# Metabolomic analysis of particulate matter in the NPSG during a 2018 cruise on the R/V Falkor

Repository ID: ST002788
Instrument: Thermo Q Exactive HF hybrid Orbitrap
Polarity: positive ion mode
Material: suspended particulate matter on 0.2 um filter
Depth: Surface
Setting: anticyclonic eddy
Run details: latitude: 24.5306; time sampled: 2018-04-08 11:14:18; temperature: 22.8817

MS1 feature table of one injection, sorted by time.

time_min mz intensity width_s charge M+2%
3.93 383.206 5.3e4 7 - -
3.93 197.081 4.8e4 16 - -
3.95 329.158 1.5e5 233 - -
3.95 177.128 1.3e5 473 - -
3.95 339.180 6.3e4 10 - -
3.95 240.142 5.9e4 33 - -
3.95 343.212 5.5e4 8 - -
3.95 167.118 5.5e4 30 - -
3.95 379.216 5.0e4 6 - -
3.96 387.200 5.3e4 12 - -
3.98 97.102 4.7e4 9 - -
3.99 157.086 2.4e5 484 - -
3.99 213.149 1.8e5 454 - -
3.99 198.080 6.8e4 8 - -
3.99 313.144 5.9e4 18 - -
3.99 184.097 5.8e4 67 - -
3.99 256.264 5.8e4 15 - -
3.99 152.128 5.4e4 16 - -
3.99 268.155 5.3e4 23 - -
3.99 230.175 5.3e4 37 - -
4.01 180.096 8.4e4 18 - -
4.01 60.065 5.7e4 55 - -
4.04 114.067 2.1e5 15 - -
4.04 134.090 1.5e5 16 - -
4.04 182.109 8.8e4 17 - -
4.04 137.133 7.0e4 87 - -
4.04 93.041 6.9e4 163 - -
4.04 147.984 5.8e4 15 - -
4.04 462.271 4.9e4 9 - -
4.05 135.097 1.0e5 17 - -
4.05 265.143 6.3e4 62 - -
4.05 258.170 5.9e4 23 - -
4.05 292.212 5.7e4 5 - -
4.05 142.123 5.2e4 10 - -
4.07 82.538 6.1e4 28 - -
4.07 188.092 4.9e4 16 - -
4.08 133.084 1.1e5 15 - -
4.08 237.911 5.5e4 8 - -
4.08 398.239 5.1e4 13 - -
4.14 336.166 4.8e4 9 - -
4.14 142.086 4.8e4 11 - -
4.14 313.127 4.6e4 8 - -
4.14 84.012 4.5e4 9 - -
4.16 235.132 6.8e4 47 - -
4.16 205.123 6.5e4 31 - -
4.20 146.118 1.0e5 28 - -
4.22 158.118 1.1e5 39 - -
4.22 168.088 6.7e4 17 - -
4.27 162.076 1.1e5 38 - -
4.28 94.066 1.7e5 28 - -
4.28 103.055 9.6e4 19 - -
4.28 260.186 6.3e4 53 - -
4.28 140.079 6.3e4 127 - -
4.28 288.144 5.3e4 11 - -
4.28 315.301 5.3e4 15 - -
4.28 88.040 5.1e4 13 - -
4.28 336.165 4.7e4 9 - -
4.28 142.123 4.1e4 5 - -
4.30 64.017 4.6e4 9 - -
4.31 195.027 6.5e4 19 - -
4.31 313.144 6.3e4 15 - -
4.31 313.996 5.9e4 10 - -
4.31 291.144 5.3e4 15 - -
4.31 126.092 5.2e4 26 - -
4.31 140.059 4.6e4 7 - -
4.31 223.169 4.5e4 6 - -
4.33 244.118 5.1e4 17 - -
4.34 174.137 1.6e5 19 - -
4.34 128.131 1.1e5 17 - -
4.34 147.984 5.4e4 17 - -
4.34 358.222 5.4e4 26 - -
4.36 241.155 1.1e5 414 - -
4.36 239.164 1.0e5 450 - -
4.36 183.138 9.8e4 415 - -
4.36 221.154 6.8e4 11 - -
4.36 149.060 6.7e4 92 - -
4.36 292.212 6.2e4 15 - -
4.36 107.050 5.6e4 53 - -
4.36 236.149 5.5e4 7 - -
4.36 464.286 5.3e4 9 - -
4.36 230.175 5.2e4 7 - -
4.36 387.200 4.7e4 15 - -
4.37 109.076 2.2e5 4 - -
4.37 113.071 1.7e5 7 - -
4.37 237.149 1.5e5 389 - -
4.37 122.071 1.4e5 9 - -
4.37 163.112 1.3e5 384 - -
4.37 147.117 1.2e5 400 - -
4.37 117.103 1.1e5 11 - -
4.37 152.082 9.8e4 180 - -
4.37 151.098 8.0e4 5 - -
4.37 84.056 8.0e4 6 - -
4.37 251.985 7.6e4 233 - -
4.37 182.118 7.1e4 9 - -
4.37 88.051 6.7e4 16 - -
4.37 84.045 5.7e4 34 - -
4.39 146.093 1.6e5 23 - -
4.39 295.153 4.9e4 9 - -
4.40 177.133 8.9e4 24 - -
4.40 406.207 5.4e4 26 - -
4.40 494.296 4.7e4 9 - -
4.42 83.086 6.2e4 58 - -
4.43 215.106 6.3e4 9 - -
4.43 274.129 6.1e4 13 - -
4.43 193.086 5.8e4 9 - -
4.43 140.143 5.8e4 14 - -
4.43 198.113 5.6e4 15 - -
4.43 398.239 5.5e4 12 - -
4.43 310.311 5.4e4 16 - -
4.43 420.223 5.1e4 5 - -
4.45 240.142 5.6e4 24 - -
4.45 157.122 5.4e4 27 - -
4.45 278.212 5.4e4 6 - -
4.45 88.040 4.6e4 7 - -
4.45 116.079 4.4e4 6 - -
4.46 318.228 5.9e4 11 - -
4.48 241.004 5.5e4 10 - -
4.48 188.092 4.9e4 8 - -
4.54 192.123 1.6e5 23 - -
4.54 102.034 5.0e4 15 - -
4.54 258.170 4.9e4 12 - -
4.54 117.103 4.5e4 7 - -
4.55 142.086 5.7e4 29 - -
4.57 129.066 4.8e4 5 - -
4.59 140.079 5.6e4 19 - -
4.59 223.169 4.7e4 5 - -
4.63 336.166 5.5e4 13 - -
4.63 137.107 5.1e4 20 - -
4.66 161.096 1.0e5 472 - -
4.66 153.102 5.7e4 50 - -
4.66 323.187 5.6e4 41 - -
4.66 309.169 5.2e4 10 - -
4.66 155.082 4.9e4 8 - -
4.66 193.086 4.6e4 7 - -
4.66 393.232 4.6e4 5 - -
4.68 122.105 7.1e4 9 - -
4.68 243.159 5.8e4 18 - -
4.68 388.233 5.7e4 30 - -
4.68 241.004 5.6e4 12 - -
4.68 140.143 5.0e4 9 - -
4.68 284.149 4.5e4 6 - -
4.68 462.270 4.4e4 6 - -
4.69 285.144 1.2e5 25 - -
4.69 327.180 1.0e5 431 - -
4.69 358.222 6.7e4 8 - -
4.69 212.140 6.6e4 12 - -
4.69 399.200 6.3e4 19 - -
4.69 339.180 6.2e4 6 - -
4.69 411.989 6.1e4 35 - -
4.69 197.081 5.0e4 20 - -
4.69 237.185 4.9e4 16 - -
4.69 295.153 4.8e4 16 - -
4.71 196.108 1.3e5 22 - -
4.71 369.190 5.6e4 37 - -
4.71 313.996 5.4e4 30 - -
4.71 244.118 5.1e4 13 - -
4.72 204.079 7.1e4 16 - -
4.72 313.045 7.1e4 78 - -
4.72 90.092 5.5e4 41 - -
4.74 184.170 1.8e5 427 - -
4.74 214.108 5.3e4 18 - -
4.77 70.066 7.4e4 46 - -
4.78 159.028 8.3e4 18 - -
4.78 88.040 5.2e4 5 - -
4.78 292.212 5.1e4 5 - -
4.83 292.015 2.3e5 379 - -
4.83 228.098 2.2e5 18 - -
4.83 366.249 6.9e4 68 - -
4.83 101.080 6.1e4 51 - -
4.83 153.102 5.8e4 31 - -
4.83 101.108 5.8e4 27 - -
4.83 193.086 5.7e4 19 - -
4.83 167.118 5.5e4 26 - -
4.83 126.092 5.1e4 45 - -
4.84 339.180 6.1e4 23 - -
4.84 382.208 5.4e4 8 - -
4.84 315.301 5.3e4 9 - -
4.84 278.212 5.0e4 5 - -
4.86 240.123 6.1e4 14 - -
4.87 98.069 1.1e5 467 - -
4.89 84.056 4.9e4 8 - -
4.91 188.092 7.7e4 52 - -
4.91 300.181 6.5e4 53 - -
4.91 379.216 6.1e4 24 - -
4.91 355.174 5.6e4 21 - -
4.91 343.212 5.2e4 7 - -
4.92 230.175 5.8e4 15 - -
4.92 240.142 5.6e4 27 - -
4.92 313.144 5.3e4 20 - -
4.94 150.078 1.1e5 14 - -
4.94 369.228 5.9e4 24 - -
4.94 84.012 5.2e4 17 - -
4.94 87.056 5.1e4 35 - -
4.94 287.185 4.9e4 14 - -
4.94 464.286 4.8e4 10 - -
4.97 119.069 6.0e4 38 - -
4.98 136.087 5.4e4 9 - -
4.98 313.126 5.0e4 8 - -
5.00 71.050 6.9e4 181 - -
5.00 198.113 5.8e4 35 - -
